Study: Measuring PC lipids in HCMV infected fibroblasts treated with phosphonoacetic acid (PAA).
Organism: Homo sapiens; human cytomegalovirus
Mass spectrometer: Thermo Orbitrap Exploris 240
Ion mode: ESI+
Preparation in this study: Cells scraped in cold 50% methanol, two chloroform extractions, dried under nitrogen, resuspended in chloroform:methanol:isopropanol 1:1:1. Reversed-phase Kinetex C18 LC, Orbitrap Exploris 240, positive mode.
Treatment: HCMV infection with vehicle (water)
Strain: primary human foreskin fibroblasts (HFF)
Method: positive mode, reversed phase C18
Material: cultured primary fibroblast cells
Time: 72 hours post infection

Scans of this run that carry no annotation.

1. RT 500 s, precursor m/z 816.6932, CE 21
184.073	1000
185.077	276
186.078	156
631.565	45
816.701	265

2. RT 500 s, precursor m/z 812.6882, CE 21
184.073	1000

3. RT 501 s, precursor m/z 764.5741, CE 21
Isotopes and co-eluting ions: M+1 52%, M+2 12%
102.128	1000
764.574	393

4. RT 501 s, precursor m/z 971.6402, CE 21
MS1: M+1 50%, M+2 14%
146.982	32
652.599	450
653.605	44
776.592	676
777.597	51
835.666	1000
836.675	88
971.641	830

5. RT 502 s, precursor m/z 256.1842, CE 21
125.107	8
194.009	54
203.085	10
256.184	1000

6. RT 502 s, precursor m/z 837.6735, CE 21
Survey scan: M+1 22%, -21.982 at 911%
146.982	51
184.073	155
262.253	28
263.257	13
264.269	31
265.272	16
632.568	16
639.626	15
652.599	41
653.603	128
654.548	42
654.607	345
657.635	33
777.597	84
778.602	391
819.689	79
837.681	1000

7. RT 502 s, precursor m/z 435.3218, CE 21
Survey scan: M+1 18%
73.029	183
109.118	205
118.025	209
135.178	167
172.942	193
203.085	1000
287.016	204
326.936	206
435.324	804

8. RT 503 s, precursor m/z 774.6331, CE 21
184.073	1000
185.077	49
633.581	866
634.585	57

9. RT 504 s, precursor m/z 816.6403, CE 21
184.073	1000
185.077	267
186.078	161
631.565	46

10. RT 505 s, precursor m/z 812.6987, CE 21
184.073	1000
632.634	65
650.644	50

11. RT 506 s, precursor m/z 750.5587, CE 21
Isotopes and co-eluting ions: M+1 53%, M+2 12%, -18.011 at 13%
88.112	1000
184.073	88
750.558	647

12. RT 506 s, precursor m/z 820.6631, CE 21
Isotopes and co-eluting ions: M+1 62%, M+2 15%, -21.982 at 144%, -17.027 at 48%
184.073	49
637.552	9
761.544	34
820.666	1000

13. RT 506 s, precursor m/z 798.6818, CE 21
184.073	1000
250.253	60
264.268	138
600.607	34
618.618	85
780.671	166

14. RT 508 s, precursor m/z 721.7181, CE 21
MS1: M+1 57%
102.128	496
184.073	1000
185.077	107
236.238	85
264.268	158
328.281	51
355.675	52
398.848	47
495.265	275
520.039	49
547.836	57
551.328	551
584.573	53
602.586	435
606.553	234
607.390	758
620.597	164
663.453	826

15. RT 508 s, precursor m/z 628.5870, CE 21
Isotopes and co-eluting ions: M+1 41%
74.096	440
133.024	261
156.205	250
188.155	256
273.966	284
466.387	271
628.594	1000

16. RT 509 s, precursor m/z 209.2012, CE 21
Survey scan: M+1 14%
149.023	48
167.034	5
209.201	1000

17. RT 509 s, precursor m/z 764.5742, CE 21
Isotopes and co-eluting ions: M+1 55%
102.128	1000
764.574	407

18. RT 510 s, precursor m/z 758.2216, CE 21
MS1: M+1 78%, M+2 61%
149.045	86
167.055	30
184.073	167
221.084	78
225.043	49
239.095	62
281.051	139
295.103	17
299.062	277
341.018	80
344.976	26
355.070	129
359.028	136
367.320	17
415.037	136
429.089	132
503.107	117
758.221	1000

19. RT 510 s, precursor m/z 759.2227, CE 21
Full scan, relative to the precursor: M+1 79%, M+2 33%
149.045	74
184.073	301
221.084	51
281.051	108
282.051	55
299.062	184
300.062	99
341.018	47
355.070	81
356.070	61
359.028	87
360.029	68
415.037	73
416.038	71
429.089	59
430.089	76
504.107	84
759.222	1000

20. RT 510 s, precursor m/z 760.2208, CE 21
149.045	37
184.073	1000
281.051	40
299.062	81
300.062	34
301.059	47
355.070	31
359.028	34
361.026	30
417.034	34
431.086	32
505.105	31
760.221	505

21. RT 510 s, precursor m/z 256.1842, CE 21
125.107	9
194.009	61
203.085	14
256.184	1000

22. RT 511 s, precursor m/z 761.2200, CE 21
184.073	1000
185.077	47
761.220	199

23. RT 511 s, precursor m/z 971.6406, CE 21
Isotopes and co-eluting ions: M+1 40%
146.982	36
652.599	513
653.605	41
776.592	728
777.599	55
835.667	1000
836.673	82
971.643	923

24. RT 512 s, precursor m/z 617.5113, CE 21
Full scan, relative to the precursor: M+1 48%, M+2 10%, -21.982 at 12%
313.274	5
617.511	1000

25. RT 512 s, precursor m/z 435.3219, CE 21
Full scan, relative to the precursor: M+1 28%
76.953	287
80.116	333
123.853	295
130.909	308
435.325	1000

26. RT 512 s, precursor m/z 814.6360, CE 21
184.073	1000
185.077	92

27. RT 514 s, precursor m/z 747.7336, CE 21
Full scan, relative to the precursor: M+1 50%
102.128	373
184.073	1000
185.077	92
262.253	233
280.263	45
606.551	51
610.592	44
628.603	317
646.613	191

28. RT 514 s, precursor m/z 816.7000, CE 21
184.073	1000
185.077	61

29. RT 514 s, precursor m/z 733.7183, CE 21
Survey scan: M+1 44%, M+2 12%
88.112	1000
184.073	730
185.077	113
203.086	102
262.253	163
628.602	239
646.611	114
733.719	56

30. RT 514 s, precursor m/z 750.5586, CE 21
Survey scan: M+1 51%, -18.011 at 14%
88.112	1000
184.073	43
750.558	599

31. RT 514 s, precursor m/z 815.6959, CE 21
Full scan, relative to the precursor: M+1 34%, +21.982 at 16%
184.073	1000
185.077	79
815.702	477

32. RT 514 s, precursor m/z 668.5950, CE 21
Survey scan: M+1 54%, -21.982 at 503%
74.096	24
668.594	1000

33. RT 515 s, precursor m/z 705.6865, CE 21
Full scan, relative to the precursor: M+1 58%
81.002	80
125.988	84
184.073	1000
262.253	323
280.264	82
302.184	100
323.039	104
375.159	89
476.884	82
628.602	466
646.612	224

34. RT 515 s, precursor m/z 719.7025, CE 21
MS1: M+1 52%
102.951	64
184.073	1000
185.077	75
211.238	69
214.973	60
238.179	65
256.724	66
262.253	500
552.177	69
604.538	106
605.548	142
610.593	107
628.603	969
642.124	82
646.613	407
684.370	68
719.699	79

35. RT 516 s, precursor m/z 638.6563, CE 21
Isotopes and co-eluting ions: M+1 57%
74.097	34
102.128	688
281.296	48
282.279	41
299.306	59
327.337	35
339.289	1000
340.292	45
537.534	113
565.567	162
603.534	510
621.545	72
638.654	205

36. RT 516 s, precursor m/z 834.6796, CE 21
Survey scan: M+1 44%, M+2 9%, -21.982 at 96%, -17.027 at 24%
834.678	1000

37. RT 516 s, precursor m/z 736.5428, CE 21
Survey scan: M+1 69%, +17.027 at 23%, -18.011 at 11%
87.972	13
102.128	19
184.073	38
197.954	14
222.029	14
495.266	59
551.327	88
607.391	136
663.454	114
736.541	1000

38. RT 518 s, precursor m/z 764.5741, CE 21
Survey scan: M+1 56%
102.128	1000
764.574	400

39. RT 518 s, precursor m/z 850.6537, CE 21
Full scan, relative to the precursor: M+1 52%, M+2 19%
170.154	6
184.073	62
667.619	8
709.611	9
791.614	9
850.653	1000

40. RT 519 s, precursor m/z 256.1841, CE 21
88.076	8
194.009	65
256.184	1000

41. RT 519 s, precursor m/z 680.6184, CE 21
88.112	1000
327.337	31
593.597	130
680.619	108

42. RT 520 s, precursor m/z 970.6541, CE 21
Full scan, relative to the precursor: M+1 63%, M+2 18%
776.592	35
834.679	1000
835.680	130
970.648	131

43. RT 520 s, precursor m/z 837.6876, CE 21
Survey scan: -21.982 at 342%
184.073	174
252.269	84
264.269	1000
282.279	99
628.639	38
640.639	168
642.654	48
655.555	34
655.624	42
658.649	453
676.660	97
779.612	40
820.702	883
821.705	48

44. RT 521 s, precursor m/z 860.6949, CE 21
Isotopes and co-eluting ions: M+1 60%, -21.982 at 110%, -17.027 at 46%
860.694	1000

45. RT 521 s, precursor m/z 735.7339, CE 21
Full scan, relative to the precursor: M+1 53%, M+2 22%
102.128	630
102.971	83
134.853	73
135.036	74
142.160	101
184.073	1000
185.077	96
193.815	81
250.253	162
264.268	227
495.267	127
505.527	83
551.331	196
607.391	372
616.603	471
634.612	345
663.454	252

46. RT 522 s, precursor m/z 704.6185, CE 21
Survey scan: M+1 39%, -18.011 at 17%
76.992	58
102.128	137
131.095	71
184.073	1000
271.235	76
363.703	68
426.055	65
545.632	65
576.749	69
704.628	603

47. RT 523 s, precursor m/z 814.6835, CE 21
184.073	1000
185.077	69

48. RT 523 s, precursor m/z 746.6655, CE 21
102.128	271
184.073	1000
605.549	68

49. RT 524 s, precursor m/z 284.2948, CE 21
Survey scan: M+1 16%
284.056	11
284.295	1000

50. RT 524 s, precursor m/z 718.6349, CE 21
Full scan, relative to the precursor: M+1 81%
184.073	1000
202.066	95
224.931	51
239.838	52
239.925	50
250.977	53
577.518	117
603.533	181

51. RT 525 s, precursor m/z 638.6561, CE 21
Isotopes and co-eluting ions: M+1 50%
72.086	36
102.128	1000
203.086	152
266.187	30
281.295	35
282.280	46
299.307	86
312.089	30
314.717	32
315.979	33
339.289	111
341.305	122
453.319	31
513.370	34
537.535	182
565.564	162
603.537	140
638.659	263

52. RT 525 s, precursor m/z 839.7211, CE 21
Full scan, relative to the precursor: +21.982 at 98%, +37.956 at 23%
146.982	88
184.073	1000
262.253	93
263.257	80
264.268	142
265.272	80
634.586	32
641.640	57
654.555	47
654.617	38
655.568	37
655.623	116
656.571	32
656.623	410
659.651	126
779.610	111
780.617	535
821.705	341

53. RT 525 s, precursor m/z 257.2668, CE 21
96.034	7
195.012	23
196.005	16
257.267	1000

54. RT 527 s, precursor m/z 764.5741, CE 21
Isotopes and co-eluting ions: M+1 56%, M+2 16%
102.128	1000
764.574	362

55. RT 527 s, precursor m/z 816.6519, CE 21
184.073	1000
185.077	102

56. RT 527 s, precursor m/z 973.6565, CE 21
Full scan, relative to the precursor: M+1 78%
146.982	36
203.085	48
654.615	465
655.622	48
778.608	790
779.611	74
837.682	1000
838.690	103
973.658	830

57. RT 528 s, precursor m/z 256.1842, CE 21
88.076	9
194.009	62
256.184	1000

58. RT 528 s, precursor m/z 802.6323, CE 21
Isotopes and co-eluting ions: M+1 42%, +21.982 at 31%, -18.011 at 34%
184.073	320
185.077	43
413.266	164
661.612	1000
662.616	48
802.626	505

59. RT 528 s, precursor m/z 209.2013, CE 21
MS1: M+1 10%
149.023	46
167.034	8
209.201	1000

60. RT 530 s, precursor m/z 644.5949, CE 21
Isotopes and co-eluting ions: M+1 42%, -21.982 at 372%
644.594	1000
